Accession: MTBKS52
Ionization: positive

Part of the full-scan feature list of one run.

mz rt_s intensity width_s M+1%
165.060 281 4.1e1 4 -
331.160 282 3.0e1 3 -
584.237 282 1.1e1 2 -
159.971 282 8.1e0 5 -
112.020 283 1.7e1 5 -
158.005 284 2.2e1 5 -
831.254 284 1.7e1 3 -
139.032 284 9.1e0 2 -
595.173 285 3.5e1 3 -
115.968 286 1.5e1 12 -
139.990 287 9.1e0 10 -
595.166 288 4.2e1 15 -
110.020 288 1.5e1 4 -
114.971 288 1.1e1 9 -
112.963 289 1.4e1 4 -
578.158 289 1.2e1 3 -
577.162 289 2.7e1 8 -
758.364 290 1.7e1 5 -
758.015 290 1.6e1 2 -
758.681 290 1.1e1 3 -
130.010 290 9.1e0 5 -
334.988 290 1.9e1 2 -
855.154 291 4.1e1 3 -
823.206 291 3.2e1 3 -
678.085 291 1.8e1 6 -
800.222 291 2.5e1 3 -
745.424 291 1.6e1 4 -
828.165 291 1.4e1 4 -
428.578 291 9.1e0 4 -
177.061 292 3.4e1 6 -
798.158 292 3.3e1 4 -
1594.361 292 2.3e1 3 -
763.198 292 2.1e1 4 -
1542.433 292 1.9e1 3 -
209.164 292 1.4e1 3 -
1625.369 292 1.3e1 3 -
398.061 292 1.2e1 4 -
783.178 292 1.6e1 5 -
810.158 292 1.5e1 3 -
815.215 292 1.2e1 6 -
596.176 292 1.1e1 5 -
1597.357 292 9.1e0 4 -
793.205 293 3.9e1 3 -
648.080 293 3.0e1 4 -
797.672 293 2.4e1 4 -
414.069 293 1.6e1 4 -
143.961 294 1.0e1 5 -
385.131 294 4.4e1 3 -
147.046 295 9.1e0 4 -
141.962 296 3.6e1 19 -
207.067 296 1.4e1 3 -
145.934 296 1.4e1 4 -
154.990 298 1.0e1 4 -
182.196 298 4.0e1 5 -
169.980 298 1.5e1 5 -
671.201 299 1.7e1 4 -
595.175 299 2.7e1 6 -
102.014 299 1.5e1 9 -
171.998 299 1.3e1 11 -
130.010 299 1.2e1 10 -
115.968 299 1.1e1 3 -
114.975 299 9.1e0 4 -
117.936 300 9.5e0 3 -
158.004 301 2.6e1 13 -
100.508 301 1.1e1 9 -
594.275 302 2.6e1 8 -
493.140 302 1.3e1 4 -
624.254 302 1.0e1 3 -
569.322 302 3.3e1 3 42
111.020 303 4.8e1 54 -
609.185 303 5.0e1 2 -
128.955 305 5.0e1 31 -
317.037 307 2.3e1 4 -
156.974 307 1.3e1 8 -
147.049 307 8.8e0 4 -
186.960 308 4.3e1 23 -
111.986 308 2.3e1 23 -
100.512 309 1.4e1 3 -
112.963 310 1.5e1 4 -
159.971 310 1.2e1 5 -
158.008 312 2.7e1 18 -
112.959 312 1.7e1 4 -
143.043 312 1.2e1 3 -
263.974 314 1.4e1 3 -
105.037 315 1.8e1 3 -
550.244 315 1.2e1 5 -
128.953 315 4.6e1 4 -
159.969 315 8.1e0 4 -
145.932 316 1.7e1 11 -
141.962 317 3.2e1 7 -
130.014 317 1.3e1 4 -
772.239 317 8.1e0 4 -
115.966 317 2.0e1 14 -
541.125 317 1.2e1 3 -
1039.178 318 4.5e1 2 52
633.082 318 2.5e1 3 -
587.075 318 8.1e0 3 -
464.132 319 3.8e1 4 -
111.987 319 2.0e1 9 -
846.220 320 1.7e1 3 -
